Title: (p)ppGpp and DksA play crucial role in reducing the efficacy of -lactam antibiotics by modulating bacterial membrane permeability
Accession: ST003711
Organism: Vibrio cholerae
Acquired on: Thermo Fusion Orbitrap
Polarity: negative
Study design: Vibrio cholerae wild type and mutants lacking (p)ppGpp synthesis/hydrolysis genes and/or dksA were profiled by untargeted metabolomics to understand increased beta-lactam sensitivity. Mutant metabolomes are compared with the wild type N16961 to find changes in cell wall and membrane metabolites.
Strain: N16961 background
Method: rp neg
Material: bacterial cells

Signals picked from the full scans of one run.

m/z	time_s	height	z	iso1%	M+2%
111.0198	776	5.0e4	-	-	-
111.0198	788	4.7e4	-	-	-
150.9827	790	5.6e4	-	-	-
96.9599	790	4.8e4	-	-	-
122.0246	793	5.2e4	-	-	-
187.8609	797	1.6e5	-	-	-
146.9385	797	1.5e5	-	-	-
162.8390	797	1.1e5	-	-	-
96.9599	801	5.3e4	-	-	-
191.9462	804	4.5e4	-	-	-
101.0242	811	3.7e4	-	-	-
122.0246	813	5.5e4	-	-	-
96.9694	815	4.3e4	-	-	-
111.0198	815	4.1e4	-	-	-
122.0246	824	5.0e4	-	-	-
111.0198	829	4.5e4	-	-	-
